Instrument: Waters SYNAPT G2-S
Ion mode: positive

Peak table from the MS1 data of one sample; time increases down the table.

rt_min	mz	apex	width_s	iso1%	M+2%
4.23	473.199	2.6e3	53	-	-
4.23	182.058	2.5e3	20	-	-
4.23	399.162	2.4e3	24	-	-
4.23	287.089	2.0e3	25	-	-
4.23	369.116	1.9e3	28	-	-
4.23	563.245	1.6e3	17	-	-
4.23	248.091	1.3e3	25	-	-
4.23	153.055	1.1e3	41	-	-
4.23	309.179	1.0e3	40	-	-
4.23	219.063	9.4e2	25	-	-
4.23	207.138	7.4e2	44	-	-
4.23	171.101	7.4e2	61	-	-
4.31	221.117	1.7e3	40	-	-
4.31	217.159	4.0e2	28	-	-
4.37	205.086	1.9e3	20	-	-
4.37	209.940	6.4e2	90	-	-
4.43	226.145	2.2e3	20	-	-
4.43	413.142	2.0e3	28	-	-
4.43	173.096	1.5e3	15	-	-
4.43	229.157	1.3e3	32	-	-
4.43	353.159	7.9e2	41	-	-
4.43	371.203	7.9e2	32	-	-
4.43	197.134	7.8e2	28	-	-
4.43	142.967	7.8e2	190	-	-
4.51	172.977	3.4e3	17	-	-
4.51	219.138	3.4e3	17	-	-
4.51	310.087	2.9e3	21	-	-
4.51	123.081	2.8e3	28	-	-
4.51	141.019	2.7e3	28	-	-
4.51	159.117	2.5e3	17	-	-
4.51	177.128	2.5e3	20	-	-
4.51	223.133	2.1e3	17	-	-
4.51	143.086	2.0e3	20	-	-
4.51	163.113	1.9e3	17	-	-
4.51	201.128	1.9e3	28	-	-
4.51	431.179	1.8e3	25	-	-
4.51	235.095	1.8e3	17	-	-
4.51	128.063	1.5e3	25	-	-
4.51	189.128	1.2e3	40	-	-
4.51	109.102	1.2e3	17	-	-
4.51	183.118	1.2e3	28	-	-
4.51	213.128	1.1e3	28	-	-
4.51	171.118	9.2e2	48	-	-
4.51	155.086	8.6e2	28	-	-
4.51	185.133	7.5e2	32	-	-
4.51	232.997	6.8e2	80	-	-
4.51	179.107	6.3e2	56	-	-
4.51	341.192	6.0e2	37	-	-
4.51	169.101	5.7e2	32	-	-
4.57	149.133	3.1e3	24	-	-
4.57	157.102	2.8e3	21	-	-
4.57	119.086	2.6e3	20	-	-
4.57	273.109	2.5e3	28	-	-
4.57	435.126	2.4e3	20	-	-
4.57	195.139	2.1e3	28	-	-
4.57	107.050	1.6e3	28	-	-
4.57	275.091	1.5e3	28	-	-
4.57	451.156	1.5e3	20	-	-
4.57	123.118	9.4e2	12	-	-
4.57	303.075	7.7e2	25	-	-
4.65	140.069	1.8e3	212	-	-
4.65	317.137	7.6e2	33	-	-
4.70	297.168	2.4e3	25	-	-
4.70	147.080	8.6e2	25	-	-
4.70	110.009	4.1e2	64	-	-
4.70	325.056	3.6e2	89	-	-
4.78	299.200	2.2e3	12	-	-
4.78	261.112	1.1e3	20	-	-
4.78	271.205	1.1e3	32	-	-
4.78	229.143	9.9e2	60	-	-
4.78	282.221	3.4e2	48	-	-
4.78	120.082	3.3e2	45	-	-
4.84	479.118	2.8e3	20	-	-
4.84	187.112	2.6e3	16	-	-
4.84	486.231	9.1e2	36	-	-
4.84	356.244	7.1e2	53	-	-
4.84	209.928	6.1e2	88	-	-
4.84	259.099	5.7e2	25	-	-
4.84	237.935	5.3e2	56	-	-
4.90	411.162	3.0e3	15	-	-
4.90	163.077	2.8e3	15	-	-
4.90	113.964	2.8e3	232	-	-
4.90	191.143	2.7e3	15	-	-
4.90	190.934	2.0e3	105	-	-
4.90	283.165	1.2e3	25	-	-
4.90	247.098	1.1e3	45	-	-
4.90	130.967	9.8e2	170	-	-
4.90	114.972	7.2e2	158	-	-
4.90	365.193	5.8e2	12	-	-
4.90	184.885	4.4e2	51	-	-
4.90	185.116	2.8e2	40	-	-
4.98	218.929	1.2e3	93	-	-
4.98	112.957	1.0e3	118	-	-
4.98	489.193	9.8e2	35	-	-
4.98	192.949	6.5e2	88	-	-
4.98	199.181	4.8e2	43	-	-
4.98	102.014	3.3e2	33	-	-
4.98	117.960	3.1e2	48	-	-
4.98	135.993	3.0e2	36	-	-
5.03	193.121	2.8e3	16	-	-
5.03	457.203	2.5e3	16	-	-
5.03	247.133	1.7e3	16	-	-
5.03	306.097	1.2e3	28	-	-
5.03	223.170	1.0e3	28	-	-
5.03	159.957	9.5e2	182	-	-
5.03	144.992	7.9e2	133	-	-
5.03	281.174	6.9e2	52	-	-
5.03	181.933	5.4e2	98	-	-
5.03	280.097	3.2e2	36	-	-
5.11	203.107	3.2e3	23	-	-
5.11	191.107	2.4e3	16	-	-
5.11	149.097	2.0e3	16	-	-
5.11	265.144	1.9e3	25	-	-
5.11	163.112	1.4e3	20	-	-
5.11	371.166	8.7e2	21	-	-
5.11	152.987	4.3e2	20	-	-
5.11	245.155	3.4e2	21	-	-
5.11	116.975	3.2e2	48	-	-
5.17	181.087	1.8e3	36	-	-
5.17	177.055	1.8e3	23	-	-
5.17	236.939	1.2e3	166	-	-
5.17	453.173	1.1e3	36	-	-
5.17	208.944	9.6e2	81	-	-
5.17	209.939	7.9e2	52	-	-
5.17	411.234	6.9e2	20	-	-
5.17	207.066	5.3e2	32	-	-
5.17	179.918	4.4e2	64	-	-
5.17	214.918	3.9e2	53	-	-
5.17	138.991	3.2e2	36	-	-
5.17	213.922	2.4e2	28	-	-
5.25	268.911	1.9e3	76	-	-
5.25	141.959	1.1e3	202	-	-
5.25	285.074	1.1e3	33	-	-
5.25	158.962	9.9e2	96	-	-
5.25	245.895	8.0e2	56	-	-
5.25	360.238	7.1e2	20	-	-
5.25	300.125	5.4e2	41	-	-
5.25	263.089	5.3e2	48	-	-
5.25	189.055	3.5e2	33	-	-
5.25	111.969	3.4e2	28	-	-
5.25	177.959	2.5e2	32	-	-
5.31	271.206	2.8e3	12	-	-
5.31	233.078	2.6e3	25	-	-
5.31	125.987	1.6e3	298	-	-
5.31	427.152	1.1e3	43	-	-
5.31	305.148	9.5e2	20	-	-
5.31	223.907	8.7e2	138	-	-
5.31	250.900	7.5e2	60	-	-
5.37	429.173	2.8e3	12	-	-
5.37	370.223	1.4e3	32	-	-
5.37	309.134	1.2e3	12	-	-
5.37	220.113	3.8e2	32	-	-
5.44	151.923	1.2e3	85	-	-
5.44	399.162	1.2e3	37	-	-
5.44	167.918	9.6e2	81	-	-
5.50	407.131	2.1e3	23	-	-
5.50	117.936	8.8e2	175	-	-
5.50	131.951	4.7e2	73	-	-
5.50	156.043	4.7e2	64	-	-
5.50	299.125	4.5e2	23	-	-
5.58	431.187	3.1e3	36	-	-
5.58	203.107	2.7e3	45	-	-
5.58	115.055	2.2e3	16	-	-
5.58	175.076	1.7e3	53	-	-
5.58	137.097	1.7e3	24	-	-
5.58	295.168	9.8e2	28	-	-
5.64	175.149	3.2e3	20	-	-
5.64	185.133	2.8e3	37	-	-
5.64	239.060	2.0e3	28	-	-
5.64	239.165	2.0e3	28	-	-
5.64	245.078	1.9e3	32	-	-
5.64	316.212	7.9e2	28	-	-
5.64	453.204	7.3e2	28	-	-
5.64	379.173	5.3e2	20	-	-
5.64	191.938	5.1e2	28	-	-
5.72	345.189	2.3e3	25	-	-
5.72	589.310	2.2e3	15	-	-
5.72	231.137	1.8e3	45	-	-
5.78	425.141	2.9e3	28	-	-
5.84	269.136	2.0e3	20	-	-
5.84	231.101	1.6e3	41	-	-
5.84	289.104	1.5e3	20	-	-
5.92	149.060	1.1e3	29	-	-
5.98	309.131	3.3e3	29	-	-
5.98	411.200	3.0e3	25	-	-
5.98	155.086	2.4e3	17	-	-
5.98	209.117	2.4e3	41	-	-
5.98	171.118	1.9e3	83	-	-
5.98	183.117	1.9e3	58	-	-
5.98	137.060	1.8e3	53	-	-
5.98	169.102	1.8e3	62	-	-
5.98	236.169	1.7e3	32	-	-
5.98	211.148	1.6e3	82	-	-
5.98	205.086	1.5e3	32	-	-
5.98	261.111	1.1e3	37	-	-
6.06	427.157	2.9e3	32	-	-
6.06	352.211	2.2e3	17	-	-
6.06	177.056	1.1e3	24	-	-
6.06	159.081	9.5e2	32	-	-
6.12	217.122	2.7e3	83	-	-
